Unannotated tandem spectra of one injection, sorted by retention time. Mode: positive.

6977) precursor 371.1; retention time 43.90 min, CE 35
mz,intensity
355.1,100

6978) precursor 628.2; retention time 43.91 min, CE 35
mz,intensity
191.2,7
207.2,18
223.1,23
240.4,5
267.0,7
355.1,40
371.0,100
409.4,6
429.1,6
445.0,40
547.1,6
592.8,15
609.2,8
610.1,23

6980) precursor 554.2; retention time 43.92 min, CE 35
mz,intensity
370.9,100
518.9,13
535.3,5
536.3,22

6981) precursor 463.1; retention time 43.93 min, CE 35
mz,intensity
193.1,20
194.2,28
195.3,17
207.0,17
208.1,28
370.8,15
382.3,14
399.1,24
427.1,16
444.6,69
445.2,100
446.0,13
453.8,27
454.6,16

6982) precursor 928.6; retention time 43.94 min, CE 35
mz,intensity
449.5,5
569.7,7
587.5,100
731.2,5
748.3,4
890.2,5
892.1,4
910.0,9

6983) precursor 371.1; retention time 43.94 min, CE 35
mz,intensity
355.1,100

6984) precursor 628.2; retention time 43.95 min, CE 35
mz,intensity
191.1,6
207.0,21
223.2,38
267.2,10
297.0,6
355.2,48
371.0,100
444.9,38
568.2,5
592.4,34
593.1,10
608.6,9
609.6,21
610.4,18

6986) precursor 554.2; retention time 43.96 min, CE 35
mz,intensity
371.0,100
518.9,12
535.5,7
536.3,15

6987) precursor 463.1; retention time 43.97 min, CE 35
mz,intensity
193.1,20
194.1,9
195.0,8
207.1,16
208.1,13
209.2,9
307.9,7
371.3,6
399.0,8
400.2,9
421.7,7
444.1,9
444.9,100
448.2,7

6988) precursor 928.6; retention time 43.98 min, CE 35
mz,intensity
513.2,5
569.5,13
587.0,9
587.6,100
703.2,4
824.7,7
892.4,15
910.3,7

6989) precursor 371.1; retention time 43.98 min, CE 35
mz,intensity
355.1,100

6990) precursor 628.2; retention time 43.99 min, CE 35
mz,intensity
191.1,6
207.1,16
223.1,33
240.8,5
267.1,9
355.2,47
371.0,100
374.3,5
428.9,9
444.7,42
592.5,34
593.1,14
609.2,20
610.2,23

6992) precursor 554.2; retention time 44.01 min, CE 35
mz,intensity
371.0,100
518.3,4
518.9,12
535.6,9
536.4,16

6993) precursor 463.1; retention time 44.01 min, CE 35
mz,intensity
193.1,20
194.2,14
194.9,12
207.3,9
208.3,15
209.1,14
223.3,6
296.8,10
371.3,10
399.0,8
429.0,6
444.9,100
445.7,14
448.3,7

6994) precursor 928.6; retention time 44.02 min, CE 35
mz,intensity
337.3,6
569.4,17
587.5,100
731.4,7
910.5,4

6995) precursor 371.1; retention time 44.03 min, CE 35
mz,intensity
355.1,100

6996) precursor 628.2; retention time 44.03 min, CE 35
mz,intensity
191.1,9
207.1,18
223.0,27
296.9,11
355.2,46
370.5,13
371.1,100
429.1,8
444.9,42
564.2,8
592.0,27
592.9,34
609.6,24
610.5,11

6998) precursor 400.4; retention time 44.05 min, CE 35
mz,intensity
311.4,100
312.4,20

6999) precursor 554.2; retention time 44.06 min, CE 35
mz,intensity
222.9,5
263.3,5
265.4,5
328.7,5
355.2,6
357.2,6
371.0,100
460.6,5
491.0,6
508.4,5
518.6,22
535.4,49
536.3,59
537.1,5

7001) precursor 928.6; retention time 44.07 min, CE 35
mz,intensity
337.5,7
495.4,4
569.7,18
587.5,100
731.3,7
744.4,4
890.6,5

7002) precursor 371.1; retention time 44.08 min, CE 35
mz,intensity
355.1,100

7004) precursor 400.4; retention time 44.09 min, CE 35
mz,intensity
311.4,100
312.4,17

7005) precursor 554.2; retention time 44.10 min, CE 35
mz,intensity
355.1,10
370.9,100
479.1,5
490.6,6
509.0,5
518.8,27
535.4,42
536.3,36

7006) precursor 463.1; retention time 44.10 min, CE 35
mz,intensity
149.2,6
193.0,18
194.1,26
195.1,11
207.2,17
208.2,17
209.1,10
210.5,6
297.0,10
370.9,21
399.1,16
429.2,7
444.4,55
445.2,100

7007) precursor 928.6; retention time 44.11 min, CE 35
mz,intensity
309.3,6
485.3,5
569.5,14
587.4,100
713.5,6
731.4,11

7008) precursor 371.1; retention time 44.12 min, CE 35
mz,intensity
355.1,100

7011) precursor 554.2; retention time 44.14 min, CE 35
mz,intensity
327.4,5
355.2,7
371.0,100
507.9,7
515.9,4
517.9,5
518.8,18
526.1,6
535.4,24
536.3,49

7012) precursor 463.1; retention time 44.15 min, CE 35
mz,intensity
193.2,17
194.0,12
195.0,9
207.1,16
208.3,16
297.0,10
371.2,15
381.2,13
399.1,12
421.7,9
427.0,7
429.1,6
444.4,18
445.1,100

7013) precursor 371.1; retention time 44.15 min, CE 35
mz,intensity
355.1,100

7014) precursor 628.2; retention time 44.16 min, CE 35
mz,intensity
191.1,6
207.1,18
223.1,31
267.0,7
355.1,53
370.9,100
445.0,28
564.4,6
591.9,11
592.7,25
609.3,10
610.1,25
611.0,5

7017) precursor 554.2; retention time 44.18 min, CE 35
mz,intensity
297.2,5
355.2,5
371.1,100
483.5,5
491.3,6
513.0,4
517.8,15
518.9,33
535.5,34
536.5,53

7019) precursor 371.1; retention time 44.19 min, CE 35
mz,intensity
355.1,100

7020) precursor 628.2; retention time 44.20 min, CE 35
mz,intensity
191.1,7
207.1,20
223.1,30
225.0,5
240.6,8
266.9,6
281.1,8
355.1,40
370.9,100
445.0,49
591.9,5
592.7,47
609.0,19
610.2,23

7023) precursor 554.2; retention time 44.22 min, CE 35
mz,intensity
281.2,6
298.4,5
371.1,100
473.3,7
491.5,5
495.3,5
500.9,7
508.3,11
518.1,22
518.9,24
523.2,5
535.6,31
536.3,63
537.2,19

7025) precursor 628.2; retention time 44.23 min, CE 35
mz,intensity
207.1,17
209.1,7
223.1,32
240.7,6
267.1,9
355.2,27
371.0,100
429.0,5
445.0,42
592.7,31
609.5,7
610.3,29

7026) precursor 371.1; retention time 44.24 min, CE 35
mz,intensity
355.0,100

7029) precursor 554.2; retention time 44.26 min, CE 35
mz,intensity
354.7,10
364.2,7
371.0,100
473.3,6
491.0,8
498.5,6
508.0,6
509.3,6
518.3,7
518.9,24
532.9,9
535.2,26
536.2,36
537.0,17

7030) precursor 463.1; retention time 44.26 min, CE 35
mz,intensity
193.2,18
194.1,18
195.0,13
207.2,25
208.2,11
209.0,12
223.1,8
297.1,6
371.0,18
399.3,12
417.3,8
429.0,16
444.4,25
445.1,100

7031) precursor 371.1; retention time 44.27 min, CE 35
mz,intensity
355.1,100

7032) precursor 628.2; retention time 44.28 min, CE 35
mz,intensity
191.1,5
207.1,13
223.1,29
267.2,9
355.1,39
371.0,100
428.9,6
445.1,31
592.8,34
609.6,28
610.5,16

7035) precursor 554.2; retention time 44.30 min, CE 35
mz,intensity
371.0,100
490.2,4
491.2,9
509.2,7
518.8,23
523.3,5
535.3,21
536.4,40
537.6,5

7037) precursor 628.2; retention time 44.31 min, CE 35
mz,intensity
191.0,8
207.1,15
223.1,30
267.1,7
355.1,55
371.0,100
429.2,6
445.0,35
565.2,12
583.0,6
592.6,42
609.4,17
610.0,13
610.6,20

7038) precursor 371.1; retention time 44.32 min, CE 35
mz,intensity
355.0,100

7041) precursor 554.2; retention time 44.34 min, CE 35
mz,intensity
355.3,14
370.9,100
489.9,6
491.3,8
508.7,11
518.0,9
518.9,24
534.3,10
535.6,38
536.3,30
537.0,10

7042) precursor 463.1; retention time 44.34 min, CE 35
mz,intensity
193.2,19
194.2,29
195.1,14
207.0,19
208.1,9
209.1,10
210.1,6
223.2,15
371.1,22
380.6,6
399.1,11
444.8,100
445.7,30
447.9,7

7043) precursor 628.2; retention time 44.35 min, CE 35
mz,intensity
191.2,5
207.1,19
223.2,28
267.1,7
297.0,5
355.1,38
370.5,8
371.1,100
374.7,6
444.9,41
592.1,12
592.8,19
609.4,14
610.4,18

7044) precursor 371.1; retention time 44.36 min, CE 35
mz,intensity
355.1,100

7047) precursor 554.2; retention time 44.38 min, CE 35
mz,intensity
213.2,5
313.4,4
354.8,15
370.9,100
455.2,6
491.4,10
508.7,7
509.4,4
518.2,18
519.0,27
535.4,42
536.3,66
537.2,6
544.8,4

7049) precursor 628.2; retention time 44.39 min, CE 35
mz,intensity
191.1,6
207.1,21
209.1,4
223.1,29
267.2,5
281.2,8
355.2,45
371.1,100
429.1,5
444.9,37
592.6,39
609.4,23
610.1,17

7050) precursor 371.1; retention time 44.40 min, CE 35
mz,intensity
355.1,100

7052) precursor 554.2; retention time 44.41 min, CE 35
mz,intensity
371.0,100
518.9,14
535.0,5
536.3,22

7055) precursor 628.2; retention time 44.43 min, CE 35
mz,intensity
191.1,9
207.1,22
223.0,36
240.5,6
267.2,5
297.1,5
355.1,41
371.0,100
388.4,6
444.9,43
564.4,5
592.6,36
609.5,22
610.3,19

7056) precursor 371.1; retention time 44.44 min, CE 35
mz,intensity
355.0,100

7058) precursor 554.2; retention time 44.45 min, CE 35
mz,intensity
371.0,100
518.8,13
536.2,24

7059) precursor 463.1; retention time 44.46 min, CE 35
mz,intensity
149.1,9
192.0,9
193.2,27
194.0,20
195.2,9
208.2,13
209.2,17
370.9,12
381.3,10
398.9,10
417.9,13
422.1,9
444.4,27
445.2,100

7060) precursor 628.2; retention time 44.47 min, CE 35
mz,intensity
207.2,15
223.1,30
225.0,5
267.1,7
297.0,7
355.0,43
371.0,100
429.1,5
444.9,33
592.2,16
592.9,32
609.5,16
610.3,20

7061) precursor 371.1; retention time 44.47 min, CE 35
mz,intensity
355.1,100

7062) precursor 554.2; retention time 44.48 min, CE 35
mz,intensity
314.5,13
371.1,50
371.8,100
390.4,11
495.4,10
508.2,10
509.7,12
513.7,11
517.5,11
518.8,11
519.9,28
536.4,32
537.1,90
537.7,37

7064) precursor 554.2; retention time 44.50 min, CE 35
mz,intensity
370.9,100
518.8,13
535.1,6
535.9,11
536.6,7

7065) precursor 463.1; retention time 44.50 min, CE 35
mz,intensity
193.1,21
194.0,11
194.9,10
207.1,15
208.1,13
209.0,6
211.0,7
297.0,7
370.3,7
371.1,18
417.3,9
421.8,13
445.0,100
445.8,8

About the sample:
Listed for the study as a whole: Physcomitrium patens, blank sample
Acquired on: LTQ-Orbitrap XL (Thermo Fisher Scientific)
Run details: tissue: gametophore; strain: Gransden; treatment: 14C treatment; organism: Physcomitrium patens
Data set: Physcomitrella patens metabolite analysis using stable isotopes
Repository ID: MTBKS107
